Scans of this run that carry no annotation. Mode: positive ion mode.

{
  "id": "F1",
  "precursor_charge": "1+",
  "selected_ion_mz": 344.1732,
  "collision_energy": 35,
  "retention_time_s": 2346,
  "ms2": [[121.8799, 0.053], [146.9706, 0.720], [151.0466, 0.068], [164.9760, 1.000], [179.9976, 0.095], [181.9689, 0.225], [241.1478, 0.057], [254.1257, 0.065], [282.1975, 0.039], [300.1512, 0.165], [307.1636, 0.043], [308.2087, 0.123], [309.0217, 0.089], [315.3260, 0.122], [325.3667, 0.192], [326.2858, 0.779], [327.1085, 0.641], [335.3929, 0.122]]
}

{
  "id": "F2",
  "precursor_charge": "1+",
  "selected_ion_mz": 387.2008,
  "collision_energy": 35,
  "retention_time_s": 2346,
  "ms2": [[140.9399, 0.112], [176.9713, 0.096], [189.2423, 0.138], [239.2349, 0.268], [249.2144, 0.264], [268.9441, 0.141], [285.0544, 0.223], [289.1917, 0.169], [325.1786, 0.121], [326.2123, 0.094], [327.3222, 0.211], [343.1668, 0.337], [345.1366, 0.411], [357.2403, 0.211], [360.1993, 0.334], [371.0836, 1.000], [372.1322, 0.473], [380.6911, 0.100]]
}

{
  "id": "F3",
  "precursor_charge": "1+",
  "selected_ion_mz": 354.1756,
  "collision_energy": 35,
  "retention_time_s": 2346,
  "ms2": [[192.0696, 0.046], [204.2042, 0.124], [217.1014, 0.053], [220.2666, 0.050], [230.2191, 0.088], [233.2689, 0.064], [261.1331, 0.062], [279.8166, 0.053], [295.0755, 0.096], [296.1872, 0.061], [309.9961, 0.053], [310.9870, 0.046], [318.0779, 0.107], [326.2087, 1.000], [326.8493, 0.077], [336.1964, 0.693], [336.9263, 0.078], [340.2449, 0.171]]
}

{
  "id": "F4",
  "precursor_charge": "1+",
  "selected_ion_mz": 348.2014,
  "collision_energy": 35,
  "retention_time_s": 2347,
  "ms2": [[138.9030, 0.069], [141.8749, 0.064], [166.0223, 0.092], [186.0233, 0.067], [201.8056, 0.046], [204.8615, 0.047], [213.0346, 0.135], [242.2812, 0.057], [268.2550, 0.051], [270.1569, 0.077], [289.3574, 0.043], [302.2089, 0.156], [304.2512, 0.063], [312.1786, 0.062], [321.2194, 0.086], [325.2145, 0.101], [330.1370, 0.434], [331.1765, 1.000]]
}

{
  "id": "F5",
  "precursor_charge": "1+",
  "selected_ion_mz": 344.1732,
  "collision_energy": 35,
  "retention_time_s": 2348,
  "ms2": [[136.9267, 0.049], [146.9697, 0.609], [165.0427, 1.000], [180.0658, 0.087], [181.1244, 0.047], [190.1004, 0.068], [224.1664, 0.046], [251.8416, 0.060], [267.9620, 0.059], [280.0721, 0.043], [309.1957, 0.043], [312.1553, 0.065], [315.3207, 0.057], [315.9247, 0.084], [317.2786, 0.067], [326.3498, 0.713], [327.2364, 0.413], [334.9508, 0.221]]
}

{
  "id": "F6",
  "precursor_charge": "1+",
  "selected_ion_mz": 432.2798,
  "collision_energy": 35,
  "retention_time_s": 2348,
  "ms2": [[415.1843, 1.000]]
}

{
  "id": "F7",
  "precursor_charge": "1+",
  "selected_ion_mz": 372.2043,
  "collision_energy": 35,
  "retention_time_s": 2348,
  "ms2": [[189.1850, 0.185], [227.1710, 0.131], [291.2874, 0.353], [295.0363, 0.103], [309.2684, 0.225], [327.2586, 0.074], [331.3079, 0.039], [340.7402, 0.270], [344.0857, 0.221], [349.2577, 0.242], [354.2989, 1.000], [357.8551, 0.203], [362.6624, 0.162]]
}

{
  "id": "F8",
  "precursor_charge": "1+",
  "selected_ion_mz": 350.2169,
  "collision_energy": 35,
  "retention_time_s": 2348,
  "ms2": [[332.1055, 1.000], [333.1664, 0.023]]
}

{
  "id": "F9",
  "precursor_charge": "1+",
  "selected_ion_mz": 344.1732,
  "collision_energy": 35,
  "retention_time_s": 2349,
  "ms2": [[137.0622, 0.034], [137.9892, 0.038], [162.9040, 0.042], [165.0317, 0.042], [166.0230, 0.088], [166.9838, 0.083], [182.9793, 0.023], [183.9260, 0.048], [258.8647, 0.024], [292.3574, 0.045], [293.0658, 0.027], [300.2677, 0.021], [327.3246, 0.034], [328.0102, 0.144], [328.7871, 1.000]]
}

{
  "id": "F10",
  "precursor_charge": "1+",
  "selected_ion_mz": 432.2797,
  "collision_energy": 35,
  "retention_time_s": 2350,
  "ms2": [[415.2159, 1.000]]
}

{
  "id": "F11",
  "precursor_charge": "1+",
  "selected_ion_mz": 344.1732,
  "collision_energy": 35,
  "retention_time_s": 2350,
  "ms2": [[162.9677, 0.036], [164.9926, 0.028], [167.0000, 0.083], [292.9119, 0.038], [327.1164, 0.025], [328.2168, 0.158], [328.9208, 1.000]]
}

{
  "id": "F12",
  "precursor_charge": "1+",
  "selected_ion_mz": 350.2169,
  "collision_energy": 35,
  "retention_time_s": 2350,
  "ms2": [[332.1373, 1.000]]
}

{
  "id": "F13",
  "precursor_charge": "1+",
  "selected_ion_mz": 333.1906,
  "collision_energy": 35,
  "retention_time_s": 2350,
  "ms2": [[126.9116, 0.069], [134.9857, 0.189], [144.8631, 0.105], [146.9625, 0.027], [159.1131, 0.027], [162.9687, 0.080], [165.1679, 0.036], [171.1122, 0.029], [193.0804, 0.028], [201.1154, 0.037], [219.0698, 0.029], [229.1706, 0.078], [243.1748, 0.076], [249.1432, 0.087], [261.1307, 0.251], [279.1664, 0.520], [297.0873, 0.869], [315.1204, 1.000]]
}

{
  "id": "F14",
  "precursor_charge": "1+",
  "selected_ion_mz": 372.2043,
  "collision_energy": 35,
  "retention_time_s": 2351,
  "ms2": [[196.2344, 0.334], [201.9768, 0.159], [206.0266, 0.194], [210.0266, 0.764], [255.0411, 0.136], [264.3085, 0.136], [266.1068, 0.202], [267.9696, 0.261], [290.9666, 1.000], [298.0157, 0.190], [308.9876, 0.679], [314.2753, 0.225], [326.2013, 0.203], [339.0510, 0.375], [344.1994, 0.375], [353.7926, 0.323], [354.7837, 0.547], [358.0443, 0.294]]
}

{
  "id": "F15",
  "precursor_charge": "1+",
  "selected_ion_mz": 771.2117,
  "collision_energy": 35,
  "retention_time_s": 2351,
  "ms2": [[229.0078, 0.026], [257.0343, 0.024], [258.0785, 0.027], [271.0687, 0.031], [286.0855, 0.070], [301.0966, 1.000]]
}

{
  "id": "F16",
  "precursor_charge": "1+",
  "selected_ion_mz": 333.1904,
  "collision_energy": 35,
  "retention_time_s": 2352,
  "ms2": [[126.9838, 0.032], [135.0238, 0.198], [144.9135, 0.087], [147.0841, 0.029], [159.0414, 0.030], [162.9603, 0.083], [189.0656, 0.027], [193.1566, 0.028], [201.0621, 0.038], [219.1331, 0.044], [229.1691, 0.034], [231.0911, 0.028], [243.2027, 0.092], [249.1288, 0.077], [261.2377, 0.269], [279.0598, 0.598], [297.0834, 0.897], [315.1525, 1.000]]
}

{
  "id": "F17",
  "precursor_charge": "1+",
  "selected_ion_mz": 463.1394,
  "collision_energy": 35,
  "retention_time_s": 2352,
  "ms2": [[210.9467, 0.151], [283.0281, 0.024], [301.0010, 1.000], [417.2844, 0.040], [445.1598, 0.033]]
}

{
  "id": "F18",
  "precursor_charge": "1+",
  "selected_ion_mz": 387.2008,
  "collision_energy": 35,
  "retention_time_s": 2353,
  "ms2": [[116.9610, 0.023], [209.1701, 0.051], [213.1837, 0.032], [227.0780, 0.034], [262.2031, 0.047], [299.1475, 0.031], [305.2123, 0.028], [313.3416, 0.031], [325.1926, 0.023], [327.0901, 0.057], [343.2689, 0.040], [345.2992, 0.076], [346.7361, 0.025], [353.2985, 0.065], [357.3157, 0.182], [361.2743, 0.046], [371.1872, 0.428], [372.2520, 1.000]]
}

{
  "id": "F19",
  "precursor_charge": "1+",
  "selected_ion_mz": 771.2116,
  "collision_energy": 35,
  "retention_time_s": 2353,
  "ms2": [[229.0395, 0.027], [258.0951, 0.034], [268.0586, 0.021], [286.1318, 0.079], [301.0876, 1.000]]
}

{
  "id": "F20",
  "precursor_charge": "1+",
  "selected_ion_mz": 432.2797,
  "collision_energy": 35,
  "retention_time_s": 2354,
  "ms2": [[415.2284, 0.392], [416.2551, 1.000]]
}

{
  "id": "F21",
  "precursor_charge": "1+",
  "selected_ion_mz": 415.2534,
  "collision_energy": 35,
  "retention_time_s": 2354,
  "ms2": [[130.9558, 0.025], [133.0291, 1.000], [175.0142, 0.053], [177.0375, 0.753], [195.0651, 0.025], [218.9155, 0.025], [221.0877, 0.332], [223.1205, 0.050], [239.0029, 0.050], [265.0662, 0.230], [283.1278, 0.078], [309.0756, 0.218], [327.1982, 0.390], [353.1900, 0.079], [371.2413, 0.350], [397.1906, 0.177]]
}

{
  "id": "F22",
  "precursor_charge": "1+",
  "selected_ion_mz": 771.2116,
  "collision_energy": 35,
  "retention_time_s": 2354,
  "ms2": [[229.0718, 0.037], [230.1923, 0.034], [257.0792, 0.024], [258.1229, 0.065], [268.0416, 0.028], [285.9995, 0.117], [287.1834, 0.022], [301.0584, 1.000], [302.0252, 0.616]]
}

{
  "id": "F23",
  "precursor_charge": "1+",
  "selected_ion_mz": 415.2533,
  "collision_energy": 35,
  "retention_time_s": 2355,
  "ms2": [[130.9251, 0.060], [133.0400, 1.000], [174.9534, 0.041], [176.9982, 0.754], [179.0771, 0.028], [195.0498, 0.022], [221.0917, 0.466], [222.9618, 0.032], [239.1258, 0.076], [265.0613, 0.273], [283.1569, 0.069], [309.0489, 0.220], [327.2672, 0.404], [353.1274, 0.072], [371.1989, 0.499], [397.0690, 0.226]]
}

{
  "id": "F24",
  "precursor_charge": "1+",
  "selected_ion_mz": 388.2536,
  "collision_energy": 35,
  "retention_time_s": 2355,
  "ms2": [[371.1411, 1.000]]
}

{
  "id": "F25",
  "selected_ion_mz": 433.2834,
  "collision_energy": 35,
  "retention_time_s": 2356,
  "ms2": [[415.1649, 0.147], [416.1648, 1.000]]
}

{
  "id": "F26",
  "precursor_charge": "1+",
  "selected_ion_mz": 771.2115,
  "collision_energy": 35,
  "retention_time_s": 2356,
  "ms2": [[228.9978, 0.037], [230.1379, 0.033], [257.0417, 0.028], [258.0047, 0.061], [268.0513, 0.032], [286.0601, 0.126], [287.1654, 0.021], [301.0750, 1.000], [302.0724, 0.724]]
}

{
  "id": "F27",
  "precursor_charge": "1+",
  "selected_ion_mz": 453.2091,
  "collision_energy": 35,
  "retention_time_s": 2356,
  "ms2": [[261.0334, 0.109], [273.0153, 0.325], [277.0431, 0.160], [280.1442, 0.144], [291.1569, 0.331], [322.1272, 0.086], [331.3609, 0.186], [336.1244, 0.097], [349.3224, 0.376], [381.3132, 0.208], [391.2044, 0.251], [401.0638, 0.106], [409.2460, 0.291], [416.8539, 0.104], [417.7188, 0.148], [423.2888, 0.124], [434.3875, 0.482], [435.3033, 1.000]]
}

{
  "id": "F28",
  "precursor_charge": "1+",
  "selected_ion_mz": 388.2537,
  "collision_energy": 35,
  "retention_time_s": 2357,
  "ms2": [[371.1712, 1.000]]
}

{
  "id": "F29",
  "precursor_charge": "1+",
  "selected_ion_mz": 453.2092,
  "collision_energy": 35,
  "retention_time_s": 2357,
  "ms2": [[199.0098, 0.145], [248.9878, 0.342], [259.2080, 0.159], [273.0294, 0.220], [277.1187, 0.191], [291.3295, 0.152], [317.1758, 0.165], [328.2669, 0.338], [331.1847, 0.152], [333.0453, 0.211], [347.1205, 0.183], [393.2319, 0.229], [405.2104, 0.153], [409.2186, 0.667], [417.2946, 0.485], [433.3431, 0.186], [435.3080, 1.000], [439.1787, 0.263]]
}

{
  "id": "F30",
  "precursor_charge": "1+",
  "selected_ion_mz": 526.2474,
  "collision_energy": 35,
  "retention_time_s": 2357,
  "ms2": [[264.0924, 0.220], [304.8624, 0.172], [320.9390, 0.155], [329.1729, 0.199], [333.0868, 0.567], [335.2219, 0.469], [338.9641, 0.169], [347.3360, 0.140], [450.0134, 0.163], [465.3415, 0.207], [468.4459, 0.371], [482.3154, 0.561], [483.2297, 0.287], [492.9055, 0.190], [503.8211, 0.307], [508.0850, 1.000], [509.1342, 0.434], [517.3444, 0.349]]
}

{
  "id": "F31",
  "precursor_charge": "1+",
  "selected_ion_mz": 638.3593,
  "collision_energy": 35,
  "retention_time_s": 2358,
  "ms2": [[385.2073, 0.154], [459.1880, 1.000]]
}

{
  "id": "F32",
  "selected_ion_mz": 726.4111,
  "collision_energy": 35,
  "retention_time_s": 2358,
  "ms2": [[309.2116, 0.026], [459.2371, 0.028], [503.2645, 0.021], [547.1940, 1.000]]
}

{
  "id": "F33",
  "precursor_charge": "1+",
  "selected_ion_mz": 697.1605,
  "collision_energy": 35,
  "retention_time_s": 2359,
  "ms2": [[287.0594, 0.955], [317.1505, 0.026], [329.1084, 0.025], [449.0897, 0.182], [517.1613, 0.068], [521.3829, 0.021], [534.9930, 1.000], [565.1182, 0.071], [678.2968, 0.024], [679.3254, 0.047]]
}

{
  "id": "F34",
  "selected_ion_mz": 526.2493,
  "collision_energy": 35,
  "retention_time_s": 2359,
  "ms2": [[328.0029, 0.214], [333.1605, 0.182], [335.2077, 0.238], [364.1279, 0.202], [376.3449, 0.272], [383.3396, 0.170], [387.2250, 0.138], [399.4285, 0.219], [445.3663, 0.144], [465.3428, 0.164], [467.4962, 1.000], [468.6608, 0.548], [482.3461, 0.300], [483.1574, 0.151], [494.5109, 0.365], [499.2657, 0.232], [508.3378, 0.500], [509.2231, 0.558]]
}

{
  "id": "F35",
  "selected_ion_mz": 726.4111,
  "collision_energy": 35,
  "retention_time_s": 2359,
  "ms2": [[265.0314, 0.022], [459.2555, 0.022], [503.2437, 0.031], [547.1899, 1.000]]
}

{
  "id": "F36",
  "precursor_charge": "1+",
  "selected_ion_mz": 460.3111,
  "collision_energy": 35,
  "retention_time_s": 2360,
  "ms2": [[133.0877, 0.023], [176.9864, 0.030], [221.1283, 0.024], [327.2132, 0.030], [371.2645, 0.022], [415.1754, 1.000]]
}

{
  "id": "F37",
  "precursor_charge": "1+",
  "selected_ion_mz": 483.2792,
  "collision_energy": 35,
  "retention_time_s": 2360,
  "ms2": [[163.1466, 0.086], [205.1461, 0.201], [261.0988, 0.714], [267.2502, 0.117], [277.2404, 0.235], [288.1596, 0.083], [289.1685, 0.111], [303.0795, 0.468], [317.2593, 0.135], [319.2487, 0.178], [321.2552, 0.922], [334.9698, 0.163], [383.0345, 0.312], [393.2557, 0.107], [437.9387, 0.075], [439.2044, 0.149], [447.2583, 0.515], [465.2586, 1.000]]
}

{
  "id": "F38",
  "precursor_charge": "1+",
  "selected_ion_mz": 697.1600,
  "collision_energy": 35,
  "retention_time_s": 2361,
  "ms2": [[287.0910, 0.863], [288.1813, 0.972], [329.1079, 0.099], [383.1524, 0.082], [450.1195, 0.152], [472.2017, 0.082], [521.1024, 0.264], [534.5192, 0.194], [535.4403, 0.777], [536.2120, 1.000], [556.1902, 0.101], [559.1507, 0.084], [566.2836, 0.144], [574.2778, 0.094], [653.1774, 0.070], [666.1761, 0.062], [679.4163, 0.193], [680.2343, 0.191]]
}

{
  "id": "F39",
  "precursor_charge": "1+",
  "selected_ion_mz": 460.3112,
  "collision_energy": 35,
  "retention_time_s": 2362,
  "ms2": [[133.0171, 0.023], [177.0977, 0.038], [221.0856, 0.027], [309.1929, 0.021], [327.1749, 0.030], [371.2369, 0.023], [415.2224, 1.000]]
}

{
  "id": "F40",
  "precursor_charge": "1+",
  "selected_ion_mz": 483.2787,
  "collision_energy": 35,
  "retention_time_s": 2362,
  "ms2": [[205.0974, 0.088], [223.1336, 0.088], [234.9362, 0.066], [261.0897, 0.442], [267.2266, 0.079], [277.2411, 0.132], [285.2725, 0.194], [303.1259, 0.414], [307.0466, 0.071], [317.2268, 0.057], [319.2770, 0.078], [321.1973, 1.000], [335.0969, 0.203], [383.0039, 0.180], [438.9698, 0.076], [447.0730, 0.336], [451.0739, 0.103], [465.3060, 0.859]]
}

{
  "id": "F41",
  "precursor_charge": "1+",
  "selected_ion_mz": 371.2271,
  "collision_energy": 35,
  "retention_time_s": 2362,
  "ms2": [[132.9195, 0.300], [147.0233, 0.206], [167.0042, 0.309], [195.0280, 0.158], [200.9908, 0.271], [209.0270, 0.450], [253.0754, 0.177], [278.1726, 0.132], [283.3209, 0.246], [297.2425, 0.302], [299.0950, 0.147], [311.2280, 0.377], [325.2083, 0.114], [327.2520, 0.153], [329.1443, 0.100], [341.1060, 0.182], [343.2062, 0.457], [353.1786, 1.000]]
}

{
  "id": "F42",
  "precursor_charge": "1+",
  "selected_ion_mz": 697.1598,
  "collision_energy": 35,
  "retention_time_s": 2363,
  "ms2": [[287.2015, 0.374], [288.0623, 0.320], [289.0118, 0.201], [449.1718, 0.187], [467.1639, 0.176], [468.8818, 0.158], [523.2462, 0.279], [536.2958, 0.276], [537.0099, 1.000], [551.3537, 0.121], [567.1508, 0.459], [609.6409, 0.221], [611.9197, 0.289], [637.2894, 0.274], [655.2010, 0.231], [663.3004, 0.270], [667.3658, 0.201], [681.1901, 0.679]]
}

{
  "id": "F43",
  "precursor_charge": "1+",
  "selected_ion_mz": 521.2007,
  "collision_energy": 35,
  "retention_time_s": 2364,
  "ms2": [[204.7897, 0.052], [212.9974, 0.060], [231.0900, 0.350], [245.0790, 0.106], [273.0164, 0.085], [341.1886, 0.249], [342.2457, 0.076], [344.8149, 0.078], [355.1896, 0.063], [359.2728, 0.381], [393.1676, 0.776], [399.1071, 0.155], [430.3629, 0.087], [460.7296, 0.064], [472.9024, 0.068], [485.1375, 0.110], [503.1293, 1.000], [504.2115, 0.780]]
}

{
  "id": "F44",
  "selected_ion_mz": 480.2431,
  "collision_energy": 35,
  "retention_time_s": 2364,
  "ms2": [[197.0682, 0.111], [209.1650, 0.105], [231.1882, 0.197], [255.2238, 0.112], [287.8367, 0.175], [317.0705, 0.122], [318.1031, 1.000], [349.9130, 0.129], [358.3361, 0.213], [395.8575, 0.182], [398.8999, 0.187], [406.3630, 0.173], [421.3067, 0.097], [435.4472, 0.199], [436.8070, 0.140], [462.4821, 0.553], [465.3034, 0.125], [466.1868, 0.109]]
}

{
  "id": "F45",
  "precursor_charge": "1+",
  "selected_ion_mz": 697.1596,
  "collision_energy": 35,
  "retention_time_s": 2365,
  "ms2": [[287.1479, 0.285], [288.1764, 0.476], [289.0534, 0.247], [317.2729, 0.108], [343.3760, 0.085], [371.1693, 0.094], [402.4483, 0.097], [507.4733, 0.115], [523.2812, 0.370], [536.3115, 0.515], [537.1766, 1.000], [567.2514, 0.151], [573.8629, 0.094], [645.7466, 0.138], [655.1729, 0.150], [676.8062, 0.087], [681.2009, 0.126], [687.6898, 0.120]]
}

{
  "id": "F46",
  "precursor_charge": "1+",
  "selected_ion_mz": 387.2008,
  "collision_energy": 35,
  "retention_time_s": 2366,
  "ms2": [[371.1569, 1.000]]
}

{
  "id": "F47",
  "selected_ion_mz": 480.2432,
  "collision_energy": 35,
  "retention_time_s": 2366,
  "ms2": [[237.1121, 0.208], [283.0573, 0.148], [295.7681, 0.211], [305.2032, 0.558], [309.8140, 0.345], [318.2252, 1.000], [319.3075, 0.682], [358.6833, 0.202], [364.2787, 0.187], [378.2840, 0.208], [423.2498, 0.818], [443.8795, 0.192], [445.3909, 0.417], [461.4514, 0.202], [462.3583, 0.629], [463.2894, 0.249], [464.0284, 0.247], [464.8367, 0.584]]
}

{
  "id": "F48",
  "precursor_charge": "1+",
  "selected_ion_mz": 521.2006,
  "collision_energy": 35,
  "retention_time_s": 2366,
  "ms2": [[213.1737, 0.069], [227.1151, 0.049], [231.1565, 0.510], [273.2485, 0.113], [311.0969, 0.070], [313.3382, 0.072], [341.1473, 0.418], [342.2834, 0.073], [345.3228, 0.115], [359.2253, 0.880], [393.2520, 0.872], [399.2925, 0.085], [461.1519, 0.081], [477.4750, 0.057], [485.1415, 0.139], [489.2549, 0.053], [503.2309, 1.000], [504.3308, 0.611]]
}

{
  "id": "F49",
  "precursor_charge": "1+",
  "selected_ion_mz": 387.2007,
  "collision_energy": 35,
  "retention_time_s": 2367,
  "ms2": [[371.1524, 1.000]]
}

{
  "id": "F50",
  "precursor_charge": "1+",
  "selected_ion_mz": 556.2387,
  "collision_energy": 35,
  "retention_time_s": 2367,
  "ms2": [[289.2416, 0.075], [307.0723, 0.076], [313.1333, 0.061], [341.1561, 0.117], [347.0189, 0.081], [359.1171, 0.122], [379.6979, 0.074], [401.4496, 0.063], [423.3994, 0.063], [463.9970, 0.132], [467.0239, 0.072], [499.1646, 0.069], [500.2333, 0.084], [520.7110, 0.572], [537.6129, 0.385], [538.4186, 0.567], [539.3027, 1.000], [547.2469, 0.321]]
}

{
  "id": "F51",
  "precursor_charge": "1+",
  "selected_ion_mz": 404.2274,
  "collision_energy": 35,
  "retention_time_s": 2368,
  "ms2": [[145.0545, 0.172], [191.0420, 0.124], [207.1609, 0.168], [207.8647, 0.197], [282.1132, 0.167], [292.3084, 0.207], [323.0897, 0.498], [335.1113, 0.182], [337.9587, 0.132], [339.2119, 0.190], [341.4202, 0.169], [344.1584, 0.142], [360.2737, 0.300], [361.2543, 0.145], [368.0875, 0.259], [376.1085, 0.237], [386.2952, 1.000], [395.2199, 0.182]]
}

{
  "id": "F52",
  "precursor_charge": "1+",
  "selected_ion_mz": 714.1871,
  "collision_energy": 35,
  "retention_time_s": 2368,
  "ms2": [[275.1124, 0.365], [376.2435, 0.298], [445.4551, 0.460], [500.3614, 0.398], [519.4797, 0.356], [537.4971, 0.451], [545.1773, 0.299], [551.4047, 0.398], [581.2645, 0.356], [609.2822, 0.552], [645.5013, 0.406], [646.4688, 0.297], [669.3105, 0.895], [670.5459, 0.485], [681.1418, 0.376], [682.3182, 0.809], [683.3547, 0.425], [695.7495, 1.000]]
}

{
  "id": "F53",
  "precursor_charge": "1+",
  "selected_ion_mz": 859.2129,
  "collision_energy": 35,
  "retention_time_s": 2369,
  "ms2": [[317.1740, 0.550], [449.2197, 0.022], [479.1658, 0.233], [520.9840, 0.047], [565.1627, 0.748], [611.0982, 0.126], [683.0345, 0.031], [696.4896, 0.059], [697.1570, 0.946], [727.0800, 1.000], [773.0756, 0.040], [805.3886, 0.030], [841.1851, 0.039]]
}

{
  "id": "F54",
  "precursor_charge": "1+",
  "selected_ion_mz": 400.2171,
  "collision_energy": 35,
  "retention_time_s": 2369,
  "ms2": [[145.1189, 0.320], [206.0518, 0.213], [238.0856, 0.354], [267.1986, 0.205], [298.3274, 0.254], [311.1265, 0.554], [341.2220, 0.326], [342.0682, 0.420], [354.3097, 0.186], [357.3033, 0.192], [358.1460, 0.312], [358.8077, 0.437], [364.1130, 0.481], [371.9584, 0.493], [381.6916, 0.636], [382.3242, 0.904], [383.3707, 0.535], [390.7260, 1.000]]
}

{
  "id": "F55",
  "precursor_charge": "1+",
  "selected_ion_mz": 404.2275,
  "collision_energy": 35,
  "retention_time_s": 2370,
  "ms2": [[176.1883, 0.353], [246.9100, 0.359], [248.8351, 0.332], [253.0351, 0.296], [270.2339, 0.672], [288.1553, 0.391], [326.8081, 0.338], [333.0100, 0.297], [338.1706, 0.366], [342.2015, 0.435], [343.3668, 0.308], [358.1761, 0.496], [359.9174, 0.848], [369.0527, 1.000], [376.2700, 0.346], [386.3536, 0.713], [387.1623, 0.719], [395.8398, 0.539]]
}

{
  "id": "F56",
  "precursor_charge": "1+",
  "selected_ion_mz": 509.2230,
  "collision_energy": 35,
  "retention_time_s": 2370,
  "ms2": [[179.1187, 0.048], [229.0412, 0.057], [273.2483, 0.056], [285.3047, 0.065], [333.2940, 0.177], [334.0884, 0.072], [347.3700, 0.767], [348.3106, 0.094], [379.0383, 0.085], [387.1693, 0.096], [393.1907, 0.063], [401.1963, 0.050], [412.9724, 0.056], [449.2173, 0.060], [451.2786, 1.000], [465.3151, 0.323], [483.0869, 0.178], [491.2071, 0.644]]
}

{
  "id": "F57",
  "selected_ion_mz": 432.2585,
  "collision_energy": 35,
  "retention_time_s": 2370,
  "ms2": [[207.1359, 0.031], [386.7015, 0.029], [414.7389, 0.140], [415.3433, 1.000]]
}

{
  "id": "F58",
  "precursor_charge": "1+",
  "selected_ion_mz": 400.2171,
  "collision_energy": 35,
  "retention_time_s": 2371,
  "ms2": [[135.0357, 0.167], [162.9481, 0.200], [207.0434, 0.223], [226.1362, 0.241], [238.0364, 0.699], [287.2791, 0.215], [337.3783, 0.175], [341.0679, 0.765], [349.3949, 0.476], [355.3718, 0.217], [356.2643, 0.306], [358.0530, 0.167], [369.4431, 0.214], [372.8588, 0.216], [376.9098, 0.479], [382.1898, 0.602], [383.0829, 1.000], [390.6521, 0.356]]
}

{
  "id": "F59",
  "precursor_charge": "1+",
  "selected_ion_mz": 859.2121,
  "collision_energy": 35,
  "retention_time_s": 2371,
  "ms2": [[302.0640, 0.035], [317.1442, 0.516], [449.1145, 0.037], [479.1437, 0.245], [521.1660, 0.040], [565.1953, 0.709], [611.0578, 0.087], [641.1492, 0.030], [697.1102, 0.955], [727.1281, 1.000], [841.2939, 0.043]]
}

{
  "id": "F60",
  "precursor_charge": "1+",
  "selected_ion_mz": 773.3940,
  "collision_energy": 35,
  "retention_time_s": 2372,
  "ms2": [[257.9955, 0.298], [271.0798, 0.184], [272.2446, 0.125], [286.1369, 0.161], [301.1237, 0.633], [302.1290, 0.726], [303.2323, 0.453], [449.2326, 0.169], [509.5325, 0.139], [551.2685, 0.126], [553.1295, 0.123], [553.7643, 0.131], [593.4545, 0.141], [599.2383, 0.156], [640.9007, 0.197], [691.8375, 0.153], [729.2747, 0.168], [755.1940, 1.000]]
}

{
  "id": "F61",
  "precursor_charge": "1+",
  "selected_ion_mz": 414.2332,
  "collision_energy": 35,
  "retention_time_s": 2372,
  "ms2": [[129.0551, 0.072], [149.0211, 0.050], [235.0077, 1.000], [249.1086, 0.065], [262.2266, 0.074], [301.0890, 0.099], [348.1383, 0.126], [351.2061, 0.061], [368.8603, 0.136], [370.2321, 0.095], [371.3014, 0.203], [378.0217, 0.089], [383.3189, 0.058], [384.4672, 0.076], [387.0599, 0.140], [395.2340, 0.133], [396.3104, 0.131], [405.8261, 0.225]]
}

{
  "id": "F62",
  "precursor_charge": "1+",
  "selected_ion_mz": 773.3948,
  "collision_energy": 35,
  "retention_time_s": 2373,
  "ms2": [[258.0958, 0.368], [271.1999, 0.164], [286.0732, 0.409], [301.0915, 0.536], [302.1509, 0.927], [303.1068, 0.449], [435.3480, 0.159], [439.4946, 0.132], [509.3813, 0.187], [549.7385, 0.158], [551.2437, 0.167], [565.2322, 0.141], [597.3882, 0.312], [611.2946, 0.292], [641.2792, 1.000], [665.3641, 0.145], [737.3022, 0.139], [755.3423, 0.734]]
}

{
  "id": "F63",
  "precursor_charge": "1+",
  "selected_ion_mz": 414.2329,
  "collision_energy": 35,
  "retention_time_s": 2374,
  "ms2": [[131.0404, 0.091], [161.1140, 0.046], [166.8273, 0.089], [177.1413, 0.051], [213.0901, 0.073], [223.0687, 0.046], [235.1532, 1.000], [253.8792, 0.036], [269.3237, 0.121], [292.1639, 0.049], [307.9911, 0.152], [355.8015, 0.097], [371.4467, 0.082], [387.2901, 0.063], [395.3065, 0.376], [396.4026, 0.069], [397.1378, 0.043], [399.3381, 0.033]]
}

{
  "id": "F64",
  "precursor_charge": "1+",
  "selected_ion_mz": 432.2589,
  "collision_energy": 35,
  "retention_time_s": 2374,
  "ms2": [[184.1721, 0.150], [234.9291, 0.047], [245.9805, 0.090], [313.3622, 0.143], [316.8351, 0.096], [343.9321, 0.056], [349.0445, 0.062], [356.1464, 0.124], [359.9748, 0.052], [366.7172, 0.083], [373.8679, 0.154], [378.1170, 0.127], [388.1953, 0.519], [396.1273, 0.235], [414.0962, 0.183], [415.1151, 1.000], [415.8488, 0.062], [417.4704, 0.049]]
}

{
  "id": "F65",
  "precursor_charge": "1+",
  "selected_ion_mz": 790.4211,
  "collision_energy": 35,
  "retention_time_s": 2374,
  "ms2": [[288.0357, 0.185], [414.2884, 0.099], [567.0944, 0.115], [592.4218, 0.097], [598.9740, 0.315], [606.7772, 0.164], [609.2704, 0.101], [614.2443, 0.104], [628.2431, 0.146], [674.1905, 0.145], [681.2291, 0.114], [713.8792, 0.102], [718.3178, 0.210], [728.5461, 0.293], [744.2517, 0.102], [746.4430, 0.382], [772.1066, 1.000], [773.5046, 0.102]]
}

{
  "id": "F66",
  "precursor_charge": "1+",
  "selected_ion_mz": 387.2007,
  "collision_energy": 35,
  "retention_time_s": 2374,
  "ms2": [[157.9683, 0.053], [162.8316, 0.087], [209.0466, 0.347], [227.0420, 0.286], [231.0481, 0.058], [245.1135, 0.049], [259.0798, 0.110], [265.1925, 0.068], [300.9221, 0.056], [313.2351, 0.105], [315.0874, 0.078], [327.3380, 0.158], [345.1624, 0.152], [353.2485, 0.054], [362.0837, 0.121], [371.2575, 1.000], [372.2494, 0.412], [379.6630, 0.115]]
}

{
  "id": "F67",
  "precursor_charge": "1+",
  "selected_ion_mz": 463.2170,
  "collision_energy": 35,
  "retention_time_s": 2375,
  "ms2": [[211.1686, 0.021], [283.2095, 0.025], [284.2321, 0.021], [301.1551, 1.000], [311.1373, 0.037], [315.2690, 0.035], [382.4482, 0.028], [418.7527, 0.049], [419.3626, 0.194], [445.3176, 0.127]]
}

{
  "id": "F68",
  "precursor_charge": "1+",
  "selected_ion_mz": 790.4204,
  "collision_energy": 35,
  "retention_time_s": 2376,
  "ms2": [[287.2819, 0.154], [483.1646, 0.142], [539.1947, 0.139], [592.9637, 0.121], [610.1078, 0.147], [611.4839, 0.150], [648.8351, 0.255], [650.2310, 0.117], [657.9569, 0.202], [686.6916, 0.127], [709.4003, 0.184], [724.8574, 0.106], [728.3220, 0.230], [746.2491, 0.389], [754.7645, 0.154], [759.8223, 0.203], [768.2372, 0.197], [772.3159, 1.000]]
}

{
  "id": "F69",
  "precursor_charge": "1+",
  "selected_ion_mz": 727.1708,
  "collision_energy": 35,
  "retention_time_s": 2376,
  "ms2": [[302.1116, 0.023], [317.0654, 1.000], [359.1663, 0.046], [461.0721, 0.050], [479.1476, 0.972], [547.2477, 0.187], [548.3017, 0.033], [564.9018, 0.233], [655.2076, 0.060], [709.0699, 0.034]]
}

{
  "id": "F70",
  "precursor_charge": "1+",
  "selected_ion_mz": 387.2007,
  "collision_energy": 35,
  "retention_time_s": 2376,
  "ms2": [[167.0041, 0.165], [169.1146, 0.139], [189.0576, 0.122], [190.9604, 0.171], [209.1711, 0.541], [221.2350, 0.146], [227.0409, 0.355], [267.2492, 0.252], [327.3833, 0.225], [341.1317, 0.135], [343.4234, 0.116], [345.3269, 0.326], [353.2986, 0.165], [361.1321, 0.237], [367.3214, 0.097], [370.9879, 1.000], [372.1085, 0.284], [379.9251, 0.103]]
}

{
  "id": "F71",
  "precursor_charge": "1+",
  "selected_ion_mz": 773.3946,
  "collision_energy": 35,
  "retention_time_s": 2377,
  "ms2": [[272.1911, 0.216], [300.9998, 0.583], [304.1593, 0.392], [313.3454, 0.324], [422.3625, 0.215], [466.2032, 0.302], [510.0942, 0.609], [540.8198, 0.286], [554.1251, 0.258], [555.9113, 0.249], [580.4734, 0.421], [607.4162, 0.435], [641.2701, 0.305], [642.3888, 0.444], [703.3938, 0.272], [721.4027, 0.348], [739.0613, 0.280], [756.2827, 1.000]]
}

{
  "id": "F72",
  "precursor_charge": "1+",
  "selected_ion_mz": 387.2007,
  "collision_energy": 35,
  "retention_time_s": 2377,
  "ms2": [[171.1180, 0.054], [189.2234, 0.219], [206.8601, 0.477], [224.8940, 0.322], [232.9011, 0.085], [253.1402, 0.058], [267.1613, 0.154], [287.0139, 0.089], [309.0858, 0.117], [323.2168, 0.140], [326.1222, 0.081], [340.3429, 0.157], [341.3212, 0.144], [343.0867, 0.215], [351.1007, 0.081], [357.3594, 0.175], [359.1362, 0.126], [369.2274, 1.000]]
}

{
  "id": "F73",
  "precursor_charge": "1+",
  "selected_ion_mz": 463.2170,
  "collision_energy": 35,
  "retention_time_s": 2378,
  "ms2": [[260.1552, 0.023], [285.1493, 0.024], [287.0464, 0.063], [301.1557, 1.000], [310.6832, 0.034], [317.1613, 0.025], [331.0085, 0.030], [401.3396, 0.042], [409.3496, 0.023], [418.3783, 0.030], [419.3752, 0.459], [445.2346, 0.172]]
}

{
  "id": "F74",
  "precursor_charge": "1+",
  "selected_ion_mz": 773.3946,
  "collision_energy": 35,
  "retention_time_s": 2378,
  "ms2": [[229.1756, 0.248], [230.0227, 0.222], [266.2028, 0.318], [272.0822, 0.277], [279.2158, 0.399], [301.1816, 0.406], [302.2957, 0.622], [303.1124, 0.244], [315.2870, 0.400], [337.8632, 0.228], [450.1266, 0.449], [472.2648, 0.261], [541.6138, 0.254], [598.4783, 0.460], [642.2067, 0.635], [683.9229, 0.506], [748.6801, 0.807], [756.4197, 1.000]]
}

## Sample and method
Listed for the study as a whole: Petroselinum crispum, blank sample
Acquired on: LTQ-FT (Thermo Fisher Scientific)
Sample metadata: cultivar: Paramount; organism: Petroselinum crispum; treatment: greenhouse grown, 15N labeled; tissue: shoot
Title: LC-MS analysis of parsley
